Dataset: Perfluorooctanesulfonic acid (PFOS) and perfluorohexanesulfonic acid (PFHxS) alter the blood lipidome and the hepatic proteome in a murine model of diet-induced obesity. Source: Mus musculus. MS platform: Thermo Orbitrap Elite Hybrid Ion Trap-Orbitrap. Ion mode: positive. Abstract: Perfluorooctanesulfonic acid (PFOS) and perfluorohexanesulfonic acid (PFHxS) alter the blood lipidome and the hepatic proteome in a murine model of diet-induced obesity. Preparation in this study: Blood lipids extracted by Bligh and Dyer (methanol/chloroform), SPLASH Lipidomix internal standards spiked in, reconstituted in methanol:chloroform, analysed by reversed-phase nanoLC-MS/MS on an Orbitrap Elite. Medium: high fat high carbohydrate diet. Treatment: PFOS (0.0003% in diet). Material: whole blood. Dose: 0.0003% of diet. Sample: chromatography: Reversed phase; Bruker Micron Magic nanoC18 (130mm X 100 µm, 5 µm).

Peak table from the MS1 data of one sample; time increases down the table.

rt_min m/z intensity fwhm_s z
23.53 803.424 7.0e3 67 1
23.53 582.786 5.2e3 27 2
23.53 563.282 3.0e3 35 -
23.53 593.777 2.9e3 31 -
23.53 571.795 2.2e3 22 -
23.60 543.301 2.7e4 18 -
23.60 399.246 2.5e4 18 2
23.60 498.251 2.3e4 18 2
23.60 569.247 8.3e3 27 2
23.60 974.573 6.9e3 22 1
23.60 591.299 4.6e3 49 -
23.60 637.234 3.3e3 22 -
23.60 566.238 3.1e3 22 -
23.60 506.238 2.7e3 18 -
23.60 798.469 2.2e3 81 -
23.67 745.419 1.8e4 18 -
23.67 723.437 1.3e4 18 -
23.67 384.204 1.1e4 18 -
23.67 613.341 9.3e3 22 -
23.67 382.189 7.0e3 18 -
23.67 547.332 6.4e3 18 -
23.67 591.359 5.2e3 18 -
23.67 371.198 4.2e3 18 -
23.75 652.846 1.2e3 31 -
23.75 550.218 1.1e3 31 -
23.82 618.268 8.8e3 22 2
23.82 604.799 6.9e3 22 2
23.82 585.296 4.7e3 27 -
23.82 615.790 4.5e3 22 -
23.82 602.322 4.3e3 27 2
23.82 613.313 4.0e3 31 2
23.82 593.808 3.2e3 22 -
23.82 607.277 2.4e3 27 -
23.82 576.264 1.2e3 27 -
23.90 825.468 1.3e4 63 1
23.90 591.260 1.2e4 23 2
23.90 781.443 8.7e3 81 1
23.90 847.450 7.7e3 90 1
23.90 870.498 5.3e3 77 -
23.90 1018.599 5.1e3 27 1
23.90 528.250 4.5e3 18 -
23.90 588.252 4.2e3 22 -
23.90 659.247 3.7e3 22 2
23.90 842.495 3.4e3 76 -
23.90 531.259 2.4e3 18 -
23.98 829.439 2.8e4 18 1
23.98 423.207 2.7e4 18 2
23.98 807.458 1.8e4 18 1
24.12 784.489 1.2e4 13 -
24.12 406.217 1.2e4 18 -
24.12 640.281 6.5e3 36 2
24.12 626.812 6.4e3 22 2
24.12 607.308 5.8e3 27 2
24.12 635.325 5.4e3 86 2
24.12 624.335 4.8e3 22 2
24.12 637.803 4.0e3 36 -
24.12 615.821 3.7e3 36 2
24.12 629.290 2.6e3 45 -
24.20 613.273 1.6e4 22 2
24.20 869.495 1.3e4 72 -
24.20 935.502 9.9e3 72 1
24.20 891.476 9.6e3 76 1
24.20 550.263 6.7e3 18 2
24.20 681.260 5.5e3 22 -
24.20 914.524 5.1e3 90 -
24.20 886.521 3.9e3 81 -
24.20 1062.626 3.9e3 32 -
24.20 618.301 2.0e3 18 -
24.20 550.795 1.7e3 27 -
24.20 1068.584 1.6e3 32 -
24.27 610.264 6.6e3 22 2
24.27 553.273 4.5e3 18 -
24.27 391.209 2.6e3 63 -
24.27 563.283 1.3e3 27 -
24.35 445.220 1.6e4 13 -
24.35 868.510 1.4e4 18 -
24.35 873.465 8.3e3 18 -
24.35 851.484 7.1e3 32 1
24.42 662.294 6.1e3 27 2
24.42 629.322 5.5e3 68 2
24.42 648.825 4.7e3 50 2
24.42 646.348 4.4e3 68 2
24.42 430.888 4.4e3 27 -
24.42 637.835 4.0e3 50 -
24.42 657.338 3.8e3 41 2
24.42 432.885 3.1e3 36 -
24.42 659.816 2.9e3 81 2
24.42 640.312 2.2e3 36 -
24.42 651.304 2.1e3 54 -
24.42 931.551 2.0e3 59 -
24.42 573.827 1.9e3 18 -
24.42 584.819 1.9e3 22 -
24.42 393.224 1.8e3 99 -
24.50 913.520 1.1e4 86 -
24.50 979.528 7.9e3 72 -
24.50 572.276 7.6e3 23 2
24.50 771.261 3.1e3 32 -
24.50 700.380 1.6e3 18 -
24.57 635.286 1.7e4 23 2
24.57 632.278 7.0e3 23 2
24.57 575.286 6.3e3 23 -
24.57 703.273 4.6e3 23 2
24.57 487.299 3.6e3 23 -
24.57 654.861 1.7e3 54 -
24.57 981.535 1.3e3 27 -
24.65 413.077 5.2e3 18 -
24.72 467.233 8.3e3 14 -
24.72 917.491 2.2e3 18 -
24.80 957.546 1.1e4 81 1
24.80 594.290 8.1e3 23 2
24.80 594.821 4.1e3 18 -
24.80 651.335 4.0e3 91 2
24.80 670.838 3.9e3 41 2
24.80 668.361 3.8e3 27 2
24.80 895.509 3.8e3 90 1
24.80 684.307 3.8e3 27 2
24.80 659.847 2.9e3 45 2
24.80 606.833 2.4e3 36 -
24.80 975.577 1.7e3 54 -
24.80 595.841 1.7e3 40 -
24.87 657.299 1.8e4 23 2
24.87 597.299 6.9e3 18 -
24.87 450.244 6.5e3 14 -
24.87 654.291 6.5e3 23 2
24.87 1023.554 5.8e3 68 1
24.87 725.286 4.9e3 18 2
24.87 980.532 3.4e3 72 -
24.87 400.538 3.3e3 18 -
24.87 679.351 3.2e3 113 2
24.87 681.829 3.1e3 41 -
24.87 939.536 2.3e3 109 -
24.87 472.284 2.1e3 45 -
24.87 1019.602 1.7e3 54 -
25.03 470.273 2.6e4 18 2
25.03 489.777 2.6e4 18 2
25.03 487.299 1.6e4 18 2
25.03 481.765 7.5e3 18 -
25.03 692.851 3.3e3 50 2
25.03 628.845 2.8e3 36 -
25.03 703.842 2.1e3 59 -
25.03 626.368 2.1e3 27 -
25.10 679.312 1.4e4 18 2
25.10 415.213 1.2e4 18 3
25.10 1001.572 1.0e4 68 1
25.10 616.303 8.8e3 18 2
25.10 1045.598 6.8e3 50 1
25.10 619.312 6.8e3 18 -
25.10 676.303 5.3e3 18 2
25.10 413.207 4.2e3 32 -
25.10 1067.581 4.0e3 68 1
25.10 673.348 3.9e3 86 -
25.10 617.854 3.6e3 36 2
25.10 616.834 3.2e3 23 2
25.10 747.299 3.2e3 32 -
25.10 706.320 2.5e3 86 -
25.10 701.365 2.3e3 82 -
25.10 983.562 2.1e3 59 -
25.10 394.301 1.8e3 153 -
25.10 536.814 1.6e3 41 -
25.18 681.861 2.6e3 91 -
25.18 501.635 1.7e3 50 -
25.18 638.336 1.4e3 23 -
25.25 639.866 3.6e3 45 -
25.25 650.858 2.9e3 36 2
25.33 429.889 2.0e4 23 3
25.33 701.325 1.2e4 23 2
25.33 427.883 7.3e3 18 3
25.33 641.325 6.3e3 18 -
25.33 638.316 5.5e3 23 2
25.33 1089.625 4.0e3 64 1
25.33 428.237 3.8e3 23 -
25.33 769.312 3.4e3 32 -
25.33 420.909 2.9e3 27 -
25.33 1111.606 2.8e3 45 -
25.40 514.267 2.0e4 18 2
25.40 500.799 1.9e4 18 2
25.40 511.790 1.6e4 14 -
25.40 492.285 1.3e4 23 2
25.40 509.312 1.2e4 14 -
25.40 503.276 9.7e3 18 -
25.40 422.561 6.4e3 23 3
25.40 407.907 4.7e3 27 3
25.40 638.847 4.5e3 23 2
25.40 415.234 4.5e3 18 3
25.40 698.316 4.0e3 23 -
25.40 375.998 2.6e3 99 -
25.40 695.361 2.4e3 78 -
25.40 723.377 2.1e3 96 -
25.40 1106.651 1.9e3 27 -
25.40 595.333 1.8e3 72 -
25.56 661.880 3.3e3 41 2
25.56 720.329 3.1e3 27 -
25.56 437.906 3.1e3 32 -
25.63 422.582 1.7e4 18 3
25.63 429.909 1.2e4 23 3
25.63 437.571 1.0e4 23 -
25.63 442.912 1.0e4 23 3
25.63 442.559 9.9e3 23 3
25.63 435.585 9.5e3 18 3
25.63 723.338 8.7e3 23 2
25.63 514.299 8.6e3 23 2
25.63 393.297 8.2e3 104 -
25.63 428.258 7.5e3 18 3
25.63 441.261 6.7e3 23 3
25.63 660.329 5.3e3 18 2
25.63 663.338 5.0e3 18 -
25.63 660.860 4.2e3 14 -
25.63 415.254 4.1e3 64 -
25.63 609.310 3.4e3 45 -
25.63 371.227 3.0e3 81 -
25.63 791.325 2.9e3 27 -
25.63 507.280 2.8e3 186 -
25.63 1133.651 2.8e3 45 -
25.63 463.254 2.7e3 136 -
25.63 434.268 1.9e3 27 -
25.63 448.228 1.6e3 32 -
25.63 682.361 1.6e3 41 -
25.71 536.280 1.1e4 23 2
25.71 522.812 1.1e4 18 -
25.71 533.803 8.9e3 13 -
25.71 531.325 6.8e3 18 -
25.71 468.960 4.8e3 36 3
25.71 507.894 2.6e3 82 -
25.71 551.306 2.1e3 182 -
25.78 464.936 1.9e4 36 3
25.78 466.588 1.5e4 41 3
25.78 472.263 1.3e4 36 3
25.78 470.611 1.3e4 36 3
25.78 457.943 1.2e4 41 -
25.78 463.284 9.5e3 41 3
25.78 471.909 8.5e3 41 -
25.78 580.307 4.1e3 32 -
25.78 452.936 3.6e3 32 -
25.78 683.892 2.5e3 41 2
25.78 694.885 2.2e3 27 -
25.78 517.234 1.9e3 27 -
25.78 559.989 1.6e3 27 -
25.86 674.356 2.7e4 23 2
25.86 450.261 2.7e4 18 3
25.86 457.588 2.2e4 18 3
25.86 442.933 2.1e4 18 3
25.86 457.234 1.6e4 18 3
25.86 455.936 1.5e4 23 3
25.86 448.609 9.9e3 18 3
25.86 745.351 5.7e3 18 2
25.86 454.284 4.9e3 14 -
25.86 449.907 4.8e3 23 3
25.86 685.351 4.2e3 14 -
25.86 682.874 3.6e3 18 -
25.86 502.559 3.1e3 18 -
25.86 690.374 2.6e3 90 -
25.86 504.565 2.2e3 27 -
25.86 544.645 2.0e3 32 -
25.93 481.263 2.9e4 32 1
25.93 472.284 2.8e4 40 -
25.93 479.611 2.3e4 23 3
25.93 473.935 2.2e4 23 -
25.93 486.939 1.7e4 23 3
25.93 485.287 1.6e4 18 3
25.93 477.960 1.4e4 18 -
25.93 481.598 1.1e4 18 3
25.93 544.825 8.0e3 18 -
25.93 536.312 7.0e3 23 -
25.93 558.293 6.5e3 18 -
25.93 483.635 5.7e3 18 3
25.93 703.873 1.9e3 93 -
25.93 712.387 1.7e3 59 -
26.01 850.251 1.7e4 27 1
26.01 815.213 5.7e3 27 -
26.01 855.206 4.8e3 18 -
26.01 464.582 3.6e3 32 3
26.01 559.320 2.9e3 27 3
26.01 717.374 1.6e3 65 -
26.08 459.260 2.1e4 41 3
26.08 457.609 1.9e4 41 -
26.08 696.369 1.3e4 36 2
26.08 472.244 6.1e3 41 -
26.08 458.277 5.1e3 41 -
26.08 767.364 3.5e3 32 -
26.08 474.918 3.3e3 36 -
26.08 463.953 2.7e3 27 -
26.08 472.578 2.4e3 36 -
26.08 580.006 2.2e3 32 3
26.16 695.863 1.7e3 46 -
26.16 602.009 1.6e3 34 -
26.23 588.671 5.1e3 42 3
26.23 573.996 4.6e3 41 3
26.23 558.325 3.6e3 109 -
26.23 609.323 3.3e3 25 3
26.23 594.347 2.8e3 42 3
26.23 625.663 1.7e3 33 -
26.23 725.887 1.3e3 22 -
26.23 610.654 1.2e3 27 3
26.31 472.618 1.6e4 40 3
26.31 474.270 1.5e4 40 -
26.31 486.585 8.4e3 40 3
26.31 478.294 7.0e3 18 -
26.31 474.604 6.5e3 40 -
26.31 718.382 5.7e3 36 2
26.31 479.257 4.5e3 18 3
26.31 604.015 4.3e3 39 -
26.31 489.593 3.9e3 18 -
26.31 611.009 2.9e3 33 -
26.31 616.685 2.0e3 28 -
26.31 622.025 1.7e3 27 -
26.31 697.362 1.6e3 48 -
26.31 882.503 1.4e3 33 -
26.39 609.022 3.4e3 47 3
26.39 595.999 2.7e3 42 3
26.39 618.002 1.6e3 19 -
26.39 717.876 1.1e3 21 -
26.45 603.347 8.2e3 44 3
26.45 631.025 3.1e3 36 -
26.45 623.998 2.8e3 79 3
26.45 514.284 2.0e3 29 -
26.45 631.694 1.6e3 21 -
26.45 631.326 1.6e3 24 3
26.45 602.321 1.3e3 24 -
26.50 486.959 2.6e4 18 3
26.50 503.266 2.3e4 41 3
26.50 743.403 2.1e4 36 2
26.50 488.611 1.9e4 36 3
26.50 494.287 1.3e4 50 3
26.50 499.962 1.0e4 36 3
26.50 492.635 9.7e3 33 3
26.50 501.614 9.2e3 41 3
26.50 495.939 9.0e3 37 3
26.50 501.260 7.5e3 36 3
26.50 740.395 3.5e3 26 2
26.50 625.684 3.3e3 41 3
26.50 499.608 2.1e3 33 -
26.50 638.353 1.7e3 32 -
26.55 498.311 4.7e3 14 3
26.55 623.697 4.7e3 32 3
26.55 610.674 3.1e3 44 -
26.55 493.933 2.6e3 41 3
26.55 629.374 2.6e3 43 3
26.55 616.350 2.1e3 32 -
26.55 591.359 1.8e3 123 -
26.55 632.678 1.7e3 34 -
26.55 614.698 1.5e3 35 -
26.63 618.022 9.2e3 43 3
26.63 646.035 3.7e3 36 -
26.63 644.049 3.1e3 45 3
26.63 655.014 2.3e3 39 -
26.63 640.004 1.7e3 21 3
26.69 503.286 1.6e4 32 3
26.69 632.697 1.2e4 36 3
26.69 765.416 1.2e4 32 2
26.69 510.614 7.5e3 32 3
26.69 515.936 5.8e3 36 3
26.69 668.038 3.5e3 42 -
26.69 651.376 3.0e3 39 3
26.69 639.008 2.5e3 75 3
26.69 647.353 2.2e3 32 -
26.69 638.687 1.8e3 34 -
26.69 635.385 1.7e3 48 -
26.69 646.368 1.7e3 36 -
26.69 649.724 1.5e3 22 -
26.74 762.939 2.5e4 17 2
26.74 760.461 2.4e4 17 2
26.74 501.635 2.4e4 17 3
26.74 517.941 2.0e4 17 3
26.74 508.962 1.7e4 17 3
26.74 754.426 1.6e4 39 2
26.74 516.289 1.1e4 13 3
26.74 507.310 1.1e4 20 3
26.74 514.637 9.4e3 17 3
26.74 638.373 6.1e3 36 3
26.74 640.025 4.4e3 36 3
26.74 512.986 4.0e3 36 3
26.74 653.717 3.6e3 42 -
26.74 625.350 3.0e3 43 -
26.74 666.051 2.8e3 38 -
26.74 508.608 2.5e3 36 -
26.74 653.029 2.3e3 35 -
26.74 636.701 1.9e3 36 -
26.74 669.355 1.9e3 33 -
26.74 644.349 1.6e3 20 3
26.74 523.114 1.2e3 13 -
26.79 660.710 4.8e3 35 -
26.79 658.724 2.6e3 35 3
26.79 633.701 2.5e3 35 -
26.79 661.045 2.4e3 33 -
26.79 666.720 1.7e3 38 -
26.79 646.336 1.5e3 76 -
26.84 653.048 6.6e3 35 3
26.84 645.701 3.9e3 32 -
26.84 667.703 2.4e3 38 -
26.84 647.688 2.2e3 28 -
26.84 659.025 1.6e3 73 3
26.84 651.676 1.1e3 17 -
26.88 647.373 1.3e4 35 3
26.88 654.700 3.5e3 42 3
26.88 682.713 2.2e3 39 -
26.88 523.284 2.2e3 32 -
26.88 681.396 2.1e3 31 -
26.88 669.690 1.6e3 34 -
26.88 679.075 1.4e3 24 3
26.88 664.734 1.3e3 29 -
